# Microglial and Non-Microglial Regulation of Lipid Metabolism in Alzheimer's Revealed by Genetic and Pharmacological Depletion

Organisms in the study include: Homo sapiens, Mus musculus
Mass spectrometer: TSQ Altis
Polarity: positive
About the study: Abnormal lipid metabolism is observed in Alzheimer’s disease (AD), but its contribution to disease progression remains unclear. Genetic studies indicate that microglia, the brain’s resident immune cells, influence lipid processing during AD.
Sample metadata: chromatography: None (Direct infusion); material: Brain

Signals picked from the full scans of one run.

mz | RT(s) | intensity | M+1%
862.1 | 54 | 2.7e5 | -
777.9 | 54 | 2.5e5 | -
964.1 | 55 | 3.8e5 | -
775.7 | 55 | 3.7e5 | -
980.3 | 55 | 3.7e5 | -
528.9 | 55 | 3.6e5 | -
979.4 | 55 | 3.6e5 | -
675.1 | 55 | 3.4e5 | -
565.5 | 55 | 3.2e5 | -
921.6 | 55 | 3.1e5 | -
531.7 | 55 | 3.7e5 | -
945.5 | 55 | 3.6e5 | -
902.2 | 55 | 3.5e5 | -
702.4 | 55 | 3.4e5 | -
874.6 | 55 | 2.9e5 | -
542.2 | 55 | 2.7e5 | -
713.6 | 56 | 3.8e5 | -
556.3 | 56 | 3.7e5 | -
571.1 | 56 | 3.7e5 | -
648.9 | 56 | 3.4e5 | -
913.8 | 56 | 3.4e5 | -
721.2 | 56 | 3.4e5 | -
919.1 | 56 | 3.3e5 | -
533.3 | 56 | 3.2e5 | -
525.9 | 56 | 2.5e5 | -
646.0 | 56 | 1.7e5 | -
596.5 | 56 | 3.5e5 | -
707.6 | 56 | 3.4e5 | -
733.7 | 56 | 3.1e5 | -
559.5 | 57 | 3.7e5 | -
534.7 | 57 | 3.6e5 | -
580.6 | 57 | 3.6e5 | -
962.9 | 57 | 3.6e5 | -
619.6 | 57 | 3.6e5 | -
594.3 | 57 | 3.4e5 | -
986.4 | 57 | 3.3e5 | -
530.4 | 57 | 3.0e5 | -
613.8 | 57 | 3.0e5 | -
645.5 | 57 | 3.7e5 | -
704.5 | 57 | 3.7e5 | -
715.5 | 57 | 3.6e5 | -
999.0 | 57 | 3.5e5 | -
598.2 | 57 | 3.5e5 | -
563.7 | 57 | 3.4e5 | -
635.5 | 57 | 3.4e5 | -
565.8 | 57 | 3.3e5 | -
986.0 | 57 | 3.3e5 | -
501.3 | 57 | 3.3e5 | -
545.6 | 57 | 3.3e5 | -
918.4 | 57 | 3.1e5 | -
566.5 | 57 | 3.1e5 | -
511.1 | 57 | 3.1e5 | -
928.1 | 57 | 3.0e5 | -
881.0 | 57 | 2.9e5 | -
622.9 | 57 | 2.3e5 | -
583.6 | 57 | 2.1e5 | -
917.5 | 58 | 3.3e5 | -
739.2 | 58 | 3.1e5 | -
595.6 | 58 | 3.0e5 | -
673.1 | 58 | 3.0e5 | -
503.5 | 58 | 2.7e5 | -
561.2 | 58 | 1.9e5 | -
861.2 | 58 | 3.7e5 | -
646.5 | 58 | 3.6e5 | -
903.7 | 58 | 3.4e5 | -
867.1 | 58 | 3.3e5 | -
676.7 | 58 | 3.1e5 | -
653.7 | 58 | 3.0e5 | -
970.9 | 58 | 3.0e5 | -
527.3 | 58 | 2.9e5 | -
541.5 | 58 | 2.7e5 | -
511.7 | 58 | 1.8e5 | -
598.9 | 59 | 3.7e5 | -
543.5 | 59 | 3.7e5 | -
637.8 | 59 | 3.5e5 | -
797.8 | 59 | 3.4e5 | -
519.4 | 59 | 3.2e5 | -
756.1 | 59 | 3.2e5 | -
822.9 | 59 | 3.5e5 | -
914.1 | 59 | 3.5e5 | -
909.0 | 59 | 3.4e5 | -
831.7 | 59 | 3.2e5 | -
595.1 | 60 | 3.5e5 | -
885.2 | 60 | 3.4e5 | -
620.1 | 60 | 3.2e5 | -
924.3 | 60 | 3.8e5 | -
957.1 | 60 | 3.6e5 | -
984.6 | 60 | 3.6e5 | -
979.6 | 60 | 3.4e5 | -
947.1 | 60 | 3.2e5 | -
839.7 | 60 | 3.0e5 | -
916.1 | 60 | 2.9e5 | -
720.0 | 60 | 2.8e5 | -
603.0 | 60 | 2.7e5 | -
615.6 | 60 | 2.7e5 | -
987.0 | 301 | 3.6e5 | -
953.6 | 301 | 3.4e5 | -
672.4 | 301 | 3.4e5 | -
884.0 | 301 | 3.3e5 | -
601.7 | 301 | 3.2e5 | -
